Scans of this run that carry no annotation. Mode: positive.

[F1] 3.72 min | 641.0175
308.8456;33,602.0151;100,622.0376;40,628.8243;34

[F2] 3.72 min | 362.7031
89.0611;100,196.1043;52,205.0356;58,218.0985;48,220.9201;55,320.8996;75,361.1817;61

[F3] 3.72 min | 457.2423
83.0876;2,124.0764;2,126.0910;3,180.0700;1,256.9047;1,299.1046;20,304.0804;1,317.1126;100,318.1192;8,319.1206;1,321.1128;2,437.1225;1,442.1826;3,443.1638;1

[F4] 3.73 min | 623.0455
289.9446;7,331.9549;10,351.9600;7,393.9725;17,413.9788;10,415.9742;15,455.9880;16,457.9799;5,475.9956;23,477.9894;32,540.0068;100,541.0095;12,558.0184;36,559.0178;7

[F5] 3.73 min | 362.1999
133.0854;100,150.1003;41,177.1154;58,188.0724;47,209.0630;52,235.1060;46,265.1158;34,306.0923;39,320.9058;38,338.9153;70,359.6775;47,360.1823;46

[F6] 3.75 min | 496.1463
108.0444;4,136.0397;6,162.0558;70,163.0565;8,180.0662;100,181.0714;12,281.0559;23,299.0666;56,300.0700;10,301.0762;4,317.0747;30,318.0859;3,475.2677;4,479.1276;6

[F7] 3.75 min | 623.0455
289.9428;6,331.9534;9,351.9608;7,393.9727;18,413.9785;12,415.9750;11,455.9858;18,457.9823;7,475.9920;19,477.9900;34,478.9879;6,540.0065;100,541.0080;10,558.0178;31

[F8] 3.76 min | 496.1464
116.0798;3,136.0406;5,162.0562;63,163.0611;6,180.0663;100,181.0690;16,182.0802;4,252.0888;4,281.0574;13,282.0678;6,299.0688;67,300.0705;12,317.0767;31,318.0785;7

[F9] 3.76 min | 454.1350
131.0005;5,178.0512;10,257.0702;5,344.1048;5,347.0657;5,364.0946;10,365.0998;6,390.1089;10,400.0878;13,418.1039;100,419.1089;28,436.1166;69,437.1207;21,438.1311;6

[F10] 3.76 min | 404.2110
278.0578;100,287.1405;93,342.1707;85,401.7001;88,402.0908;80

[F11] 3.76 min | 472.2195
159.0916;6,181.0502;5,281.0930;11,299.1008;78,300.1068;18,311.1677;7,317.1140;100,318.1174;27,325.1292;5,359.4169;6,367.3910;5

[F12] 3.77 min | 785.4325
622.0472;100

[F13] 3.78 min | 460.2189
83.0870;3,126.0920;7,253.0977;2,271.1103;2,281.0940;13,282.0956;3,299.1033;100,300.1060;23,301.1079;2,317.1141;79,318.1165;20,319.0939;1,319.1183;1,443.1963;1

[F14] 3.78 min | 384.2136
89.0600;41,189.0499;41,223.1066;38,224.9497;37,259.0857;72,278.9341;45,313.0956;38,347.0673;42,347.1269;37,359.1833;45,359.6768;52,367.0664;49,381.6999;100

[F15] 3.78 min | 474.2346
83.0860;1,126.0928;5,253.0955;2,271.1106;1,281.0940;9,282.0986;2,299.1034;100,299.1727;1,300.1073;13,301.1087;2,317.1142;99,318.1166;17,319.1190;3,460.3086;1

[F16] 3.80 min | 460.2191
83.0863;5,126.0922;5,239.0858;2,253.0974;2,271.1112;2,281.0933;9,282.0934;1,299.1035;100,300.1059;20,301.1067;4,317.1142;66,318.1168;15,319.1103;2,421.1445;1

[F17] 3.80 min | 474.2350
126.0912;7,239.0823;2,253.0943;1,281.0919;8,282.0946;3,299.1037;100,300.1054;18,301.1006;1,317.1137;99,318.1172;23,319.1195;5,460.3068;1

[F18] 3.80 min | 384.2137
99.9884;100,133.0867;90,159.0931;69,284.0922;81,313.2006;89,361.0692;69,365.0783;69

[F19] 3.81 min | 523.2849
133.0888;25,217.1333;18,270.1800;20,390.9755;25,435.1293;21,448.0394;22,504.1655;20,504.3239;28,520.2632;100,520.7584;54,521.2609;51

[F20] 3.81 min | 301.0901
72.0888;7,78.0371;7,80.0508;5,106.0281;29,124.0402;100,125.0422;13,158.9971;7,193.0130;6,199.1203;10,239.0174;6,281.1016;6,283.0704;6

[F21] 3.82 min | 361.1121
106.0656;12,107.0689;1,116.0508;1,118.0663;1,134.0609;14,135.0315;1,153.0431;1,162.0555;100,163.0592;9,164.0391;1,180.0668;38,181.0700;4

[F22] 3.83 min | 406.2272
145.1090;12,229.0638;14,245.0357;11,320.1422;10,374.0826;48,381.1458;13,392.0891;100,393.0901;12,403.7124;45,404.2053;24

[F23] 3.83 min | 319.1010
171.0923;22,185.0679;10,199.0867;19,211.0874;33,213.0648;11,227.0822;63,239.0833;19,255.0772;100,256.0868;11,273.0840;10,283.0712;67,284.0800;15,301.0836;74,302.0839;18

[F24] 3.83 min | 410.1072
180.1010;7,273.0677;7,301.0581;6,318.0954;6,320.0624;11,321.0763;5,329.0528;6,330.0875;21,331.0882;7,346.0883;7,374.0767;100,375.0818;24,392.0873;62,393.0851;10

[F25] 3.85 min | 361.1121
58.9603;1,79.0552;2,98.0607;1,106.0654;14,134.0608;20,135.0334;1,135.0676;2,153.0421;1,162.0560;100,163.0590;14,180.0667;32,181.0701;9,221.0807;1,232.1053;1

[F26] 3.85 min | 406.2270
180.1008;39,226.1295;22,246.1223;16,334.9752;13,336.9896;17,364.0874;15,374.0736;51,392.0901;100,403.2062;13,404.1546;17

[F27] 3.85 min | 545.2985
89.0616;59,133.0887;43,180.1018;33,217.1011;51,283.1296;33,300.1713;31,377.1745;28,382.1454;47,494.0093;36,529.2986;32,542.1653;28,542.2761;54,542.7883;100,543.2801;58

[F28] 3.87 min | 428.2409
89.0593;61,133.0880;100,144.0779;65,166.0892;62,177.1034;51,210.1173;73,273.1191;54,296.0706;50,353.9470;50,366.9849;55,407.1003;64,425.2246;83,425.7251;89,426.2194;92

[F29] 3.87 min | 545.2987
89.0603;31,133.0878;57,177.1118;47,448.2857;19,477.3748;19,528.2559;31,542.2742;100,542.7717;22,543.1804;21

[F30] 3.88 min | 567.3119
59.0500;17,107.0687;17,133.0815;18,177.1129;20,180.1019;19,261.1059;20,331.1776;20,439.8389;18,479.5690;17,551.2604;18,564.2888;100,564.7951;84,565.2875;62,565.8007;18

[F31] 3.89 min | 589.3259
133.0898;41,387.2063;41,398.2151;48,398.7293;42,436.3969;46,464.2134;57,487.2438;44,488.3362;93,558.0153;63,568.2896;85,569.3134;55,586.3063;100,586.8011;44,587.3383;44

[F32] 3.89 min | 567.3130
89.0608;24,133.0885;13,151.1432;12,158.9651;11,177.1091;16,240.1553;11,287.1531;18,393.0434;10,461.0876;10,529.2264;12,564.2918;100,564.7952;52,565.2137;12,565.2939;40

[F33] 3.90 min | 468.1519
232.0719;7,274.0690;7,329.0738;9,386.1175;10,393.1004;8,402.0302;7,414.1112;23,430.1013;32,432.1201;100,433.1168;32,436.1281;8,448.1147;29,450.1301;63,451.1340;25

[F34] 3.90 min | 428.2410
177.1120;44,210.1143;100,273.1256;50,343.1805;47,397.2216;44,425.2321;59,426.1834;60

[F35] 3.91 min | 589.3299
89.0608;17,133.0868;36,175.0981;14,177.1139;17,217.1102;15,345.1536;13,460.2106;15,469.0627;19,488.3449;45,568.2910;29,569.3008;19,586.3021;100,586.8043;41,587.3104;40

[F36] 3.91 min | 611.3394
90.9786;33,153.0119;33,155.0750;30,303.0833;100,320.0863;33,386.0575;30,590.2850;57,592.2829;32,608.2678;32,608.8177;64,609.2232;31,609.2877;78

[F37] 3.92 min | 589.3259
84.0796;11,89.0606;15,133.0865;25,177.1196;9,199.0938;9,437.5156;9,488.3429;15,539.2609;10,568.2860;11,579.4071;9,586.3032;100,586.8007;53,587.3065;28,587.8021;12

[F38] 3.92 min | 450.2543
265.1511;50,327.0582;39,375.4237;39,447.2381;100,447.7387;63,448.2280;50,448.7341;49

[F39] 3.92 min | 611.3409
129.0547;21,133.0906;11,166.0849;12,180.1032;15,303.0868;100,304.0905;32,422.2099;17,465.1442;10,541.0107;10,592.3041;10,608.3148;35,608.8118;28,609.2759;15,609.3275;29

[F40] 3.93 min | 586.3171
70.0640;24,89.0621;55,95.0496;25,133.0865;41,203.1235;30,217.1175;24,245.1378;29,331.1738;32,393.2051;53,488.3334;37,499.9557;30,521.8032;25,567.9636;26,568.2952;100

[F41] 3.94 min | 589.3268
89.0604;29,133.0867;49,141.0545;12,177.1131;24,195.1222;12,331.1786;12,470.3277;15,488.3395;23,541.1714;11,568.2928;27,569.3018;17,586.3021;100,586.8033;54,587.3035;46

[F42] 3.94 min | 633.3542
133.0861;40,371.2262;27,413.1322;28,462.1490;29,502.7266;27,544.2000;37,589.2909;27,622.0386;66,630.3339;66,630.8259;100,631.3314;51

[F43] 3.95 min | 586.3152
89.0600;40,133.0846;56,134.0891;19,177.1139;40,331.1780;15,488.3387;22,491.3874;19,495.1752;16,527.2285;19,558.0316;18,568.2966;20,572.3174;16,584.2908;16,586.3072;100

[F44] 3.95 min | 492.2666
84.0809;72,180.1059;93,181.1073;76,462.1985;69,469.2236;72,476.1052;72,477.1147;100,489.2693;94,489.3149;74

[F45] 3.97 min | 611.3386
89.0595;34,111.0441;10,133.0853;45,159.0971;8,177.1118;11,303.0902;14,306.1118;18,331.1592;9,421.2512;9,449.2095;9,590.2766;14,608.3149;100,608.8183;92,609.3206;30

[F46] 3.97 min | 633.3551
89.0633;24,133.0852;38,177.1112;15,178.1223;18,180.1012;13,243.1197;15,349.1810;15,406.2001;14,581.0818;15,630.3273;100,630.8271;60,631.1493;16,631.3264;23

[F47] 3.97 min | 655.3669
177.1130;19,305.1860;21,546.2718;21,607.0701;18,652.1742;23,652.3406;100,652.8430;63

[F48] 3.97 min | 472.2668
168.0925;27,180.1065;54,315.1231;30,317.1154;100,383.1305;33,396.1229;29,406.1262;31,469.2443;35,470.2426;47,470.7487;37

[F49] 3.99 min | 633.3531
89.0613;15,133.0862;28,177.1141;16,239.1490;9,261.1313;14,305.1580;13,526.2552;10,622.0414;10,622.3390;16,630.3300;96,630.8293;100,631.2667;12,631.3337;24,631.8409;22

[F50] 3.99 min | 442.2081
138.0920;23,180.1011;13,225.0642;11,268.0906;11,285.0868;29,299.1054;11,303.0998;20,304.1069;11,379.1629;13,380.1697;11,406.1779;100,407.1749;45,424.1866;71,425.1891;33

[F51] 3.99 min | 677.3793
70.0652;23,86.0954;26,133.0853;22,332.0893;25,411.5071;24,602.0104;28,674.3539;100,674.8585;49,675.3475;26

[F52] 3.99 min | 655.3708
87.0456;35,95.0470;32,133.0883;100,155.0697;36,331.1802;30,570.8129;30,571.1420;28,622.0335;30,623.0342;41,644.7427;33,652.3441;94,652.8506;64,653.3515;46,653.8444;31

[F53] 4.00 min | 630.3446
89.0604;55,131.0717;16,133.0872;100,175.0983;16,177.1140;34,274.1368;15,437.2370;18,455.8318;15,483.7865;16,507.9217;15,601.6420;16,605.5266;15,628.2042;21,628.2664;18

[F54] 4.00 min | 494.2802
173.1366;5,180.1021;10,274.9101;7,288.9221;5,323.9489;5,362.1268;5,387.0925;6,446.0863;5,457.0959;5,479.1787;5,491.7606;11,492.2106;10,492.7492;10,494.2734;100

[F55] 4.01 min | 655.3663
89.0613;19,113.0641;9,133.0863;26,137.0624;9,177.1149;12,180.1094;11,199.0963;9,538.0807;9,644.8603;9,652.3417;100,652.8448;70,653.2628;8,653.3456;49,653.8454;15

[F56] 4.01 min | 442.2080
267.0763;16,285.0849;25,286.0937;12,299.1046;20,303.0988;17,304.1073;10,317.1144;11,359.1266;8,379.1692;9,388.1622;9,406.1768;100,407.1758;38,424.1858;57,425.1862;16

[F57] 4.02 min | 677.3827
89.0613;48,102.0560;20,133.0863;100,287.1510;28,327.1986;22,444.2138;30,454.2342;20,492.1704;20,528.4224;20,622.0279;30,674.3589;43,674.8639;65,675.3500;29,675.8416;26

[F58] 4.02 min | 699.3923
133.0886;24,177.1114;21,305.1586;19,535.5442;19,536.2197;25,622.0121;45,625.9604;20,628.1558;20,644.0121;100,678.3842;20,696.1353;19,696.3683;50,696.8759;44,697.3818;20

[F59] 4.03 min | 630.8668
89.0610;41,133.0867;100,134.0926;29,151.0950;25,177.1138;50,221.1456;29,283.1761;34,305.1844;32,419.2312;25

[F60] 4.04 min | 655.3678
89.0601;45,133.0875;94,155.0696;20,177.1131;29,199.0957;21,221.1387;16,287.1433;15,305.1559;28,375.2008;20,419.2332;19,622.0336;24,652.3443;94,652.8463;100,653.3329;37

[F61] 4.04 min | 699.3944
133.0886;30,177.1124;20,197.1318;15,208.1019;16,239.1461;18,305.1566;16,331.1723;19,437.2311;15,622.0285;22,644.0114;100,680.2034;21,689.3694;20,696.3655;56,696.8696;55

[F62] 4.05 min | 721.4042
133.0881;86,305.1877;43,622.0181;71,643.1916;41,647.0604;50,664.7249;38,718.3763;77,718.8830;100,719.3831;38,719.8909;66

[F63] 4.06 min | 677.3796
89.0611;75,133.0882;53,137.0606;17,177.1129;33,178.1179;20,239.1511;20,394.2253;17,419.2292;18,437.2443;24,674.3575;100,674.8585;52,675.2181;18,675.3613;20,675.8669;23

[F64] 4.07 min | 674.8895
89.0601;100,117.0909;24,133.0871;72,177.1134;84,221.1452;21,226.9574;18,239.1499;26,319.1223;16,331.1683;16,350.1907;18,351.0272;16,375.2251;17,546.4316;16,599.6926;18

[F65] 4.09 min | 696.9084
89.0580;72,133.0869;100,157.0864;35,177.1121;97,195.1311;46,239.1493;84,274.1480;35,287.1541;46,349.1907;32,375.1980;52,393.2164;70,463.2874;32,480.1982;34,569.3065;40

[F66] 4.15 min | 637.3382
180.1017;3,343.1666;42,344.1737;100,345.1751;24,346.1795;2,468.2497;2,469.2588;19,470.2611;7,510.2325;2,512.2388;18,513.2447;7,602.0222;3,619.2977;2,635.3010;2

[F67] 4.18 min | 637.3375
180.1014;9,319.1316;2,343.1664;28,344.1748;100,345.1762;17,346.1774;3,468.2490;4,469.2582;22,470.2578;8,471.2542;2,512.2377;14,513.2443;2,602.0176;3,635.1837;2

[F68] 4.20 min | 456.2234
83.0863;18,108.0816;13,126.0926;13,168.1028;55,180.1003;12,267.1133;10,285.1200;44,300.1086;16,313.1186;100,314.1206;28,315.1248;9,331.1301;62,332.1314;15,438.2024;21

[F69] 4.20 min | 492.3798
81.0334;2,100.0780;2,128.0719;16,129.0736;2,140.1086;2,147.1147;2,156.1032;3,180.1048;2,281.2245;2,299.2328;2,368.7531;2,474.3593;100,475.3608;38,476.3661;5

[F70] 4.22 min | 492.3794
100.0776;3,128.0715;23,129.0727;1,140.1084;2,145.1014;1,147.1170;2,255.2137;1,281.2300;2,299.2393;3,317.2456;1,474.3578;100,475.3617;33,476.3618;4

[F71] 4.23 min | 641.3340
180.1031;100,181.1077;9,301.1236;4,305.1895;8,319.1284;24,320.1320;9,321.1371;5,337.1389;8,343.1194;5,473.4197;4,524.2209;4,602.0303;14,622.0587;9,623.3021;6

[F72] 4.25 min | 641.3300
70.0657;5,180.1042;100,181.1069;9,248.1340;5,303.1651;5,305.1891;19,319.1330;37,320.1360;5,321.1353;6,327.1648;4,337.1376;12,602.0229;25,617.9716;4,641.3210;9

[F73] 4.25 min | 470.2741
110.0719;7,124.0781;8,156.0782;14,156.1024;12,165.0210;7,166.0860;19,168.0922;6,180.1033;21,272.1436;6,285.1621;11,344.1725;33,345.1826;100,346.1836;34,450.1317;9

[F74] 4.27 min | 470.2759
83.0863;5,126.0921;7,166.0862;10,178.0871;2,180.1035;8,194.0805;4,271.1437;2,272.1529;5,285.1606;7,303.1732;2,344.1762;5,345.1812;100,346.1853;25,347.1830;2

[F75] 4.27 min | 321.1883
83.0853;16,108.0816;100,109.0854;5,126.0913;21,134.0944;5,136.0759;64,137.0795;5,150.0921;66,151.0941;8,168.1020;40,169.1056;4,178.0866;19,179.0891;4,196.0978;9

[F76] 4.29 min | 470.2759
83.0858;4,126.0926;7,166.0872;14,167.0887;2,178.0863;3,180.1044;3,194.0834;3,272.1527;3,285.1614;7,303.1721;2,344.1724;5,345.1818;100,346.1852;20,347.1870;2

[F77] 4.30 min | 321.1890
83.0868;29,108.0817;100,109.0836;8,122.0961;12,126.0917;19,136.0764;74,150.0927;84,151.0929;7,168.1022;43,169.1064;6,178.0869;9,179.0892;8,196.0966;14,233.1606;7

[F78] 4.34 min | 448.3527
100.0766;5,135.1168;5,147.1185;10,156.1017;6,161.1325;19,255.2100;17,256.2158;10,273.2221;50,274.2254;7,383.2945;12,412.3174;6,430.3315;100,431.3347;34,432.3399;7

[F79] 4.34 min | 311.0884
92.0504;30,108.0455;68,125.0596;5,127.0496;5,141.0538;4,154.0636;12,155.0685;7,156.0126;22,156.0783;100,157.0813;8,173.0607;11,218.0207;6,230.0834;6,245.1058;8

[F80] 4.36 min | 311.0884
65.0395;11,80.0513;6,92.0502;58,93.0573;6,108.0451;82,127.0516;8,141.0547;8,154.0615;17,155.0683;10,156.0127;22,156.0776;100,157.0811;9,173.0597;17,218.0246;7

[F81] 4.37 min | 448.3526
100.0769;7,107.0875;3,128.0710;7,129.0727;2,147.1203;4,161.1335;6,255.2123;7,273.2200;21,274.2260;4,383.2968;2,428.3193;8,430.3329;100,431.3373;31,432.3373;4

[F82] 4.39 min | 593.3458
166.0910;4,180.1007;4,301.1496;3,303.1728;3,343.1659;33,344.1737;68,345.1798;67,346.1825;17,468.2499;100,469.2522;36,470.2655;35,471.2679;14,547.2233;3,591.3200;4

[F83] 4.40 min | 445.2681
80.0508;3,100.0761;5,110.0617;5,128.0712;11,159.1201;3,161.1309;4,180.1055;4,183.1158;5,255.2146;5,273.2237;8,412.3196;5,428.3165;5,430.3316;100,431.3332;19

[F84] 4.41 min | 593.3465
166.0874;2,180.1023;2,285.1573;2,301.1547;3,303.1696;1,343.1671;47,344.1738;100,345.1785;32,346.1852;6,468.2504;50,469.2556;28,470.2625;17,471.2621;4,591.3090;2

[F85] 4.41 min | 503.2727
102.0385;35,165.0949;50,180.1075;44,210.1159;66,340.9771;37,357.1467;54,485.2489;46,487.2682;100

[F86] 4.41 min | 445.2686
96.0830;10,100.0773;8,156.1055;8,157.1000;9,178.0620;8,180.1020;13,186.1355;10,227.1473;8,265.1535;9,269.1550;9,343.1967;10,428.3102;10,430.3293;100,431.3403;13

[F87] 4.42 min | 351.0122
78.0351;17,106.0293;52,124.0398;100,207.0292;5,229.0599;7,349.1854;17

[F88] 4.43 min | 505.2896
87.1008;3,99.9870;3,126.0939;3,173.1358;4,180.1026;7,181.1009;4,210.1146;7,263.9865;3,392.0941;3,455.4176;3,469.2505;5,485.0725;3,487.2718;7,503.2613;100

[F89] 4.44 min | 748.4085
126.0911;1,129.0527;2,180.1026;100,181.1071;13,182.1111;1,303.1687;2,305.1865;21,306.1905;5,319.1296;1,383.2155;1,426.1956;1,443.2214;2,444.2124;17,445.2136;4

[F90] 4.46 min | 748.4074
83.0866;1,129.0555;2,180.1028;100,181.1059;12,182.1075;2,303.1674;2,304.1729;1,305.1873;17,306.1892;5,319.1303;1,444.2135;15,445.2208;2,737.2495;1,746.3191;1

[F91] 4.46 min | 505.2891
180.1021;2,210.1134;1,415.2463;3,485.2495;1,487.2616;2,503.2619;100

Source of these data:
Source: Homo sapiens
Acquired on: maXis
Preparation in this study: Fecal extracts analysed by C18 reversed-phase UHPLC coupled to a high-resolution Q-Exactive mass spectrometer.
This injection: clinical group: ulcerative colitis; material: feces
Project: IBD Severity Part 2 Human Samples
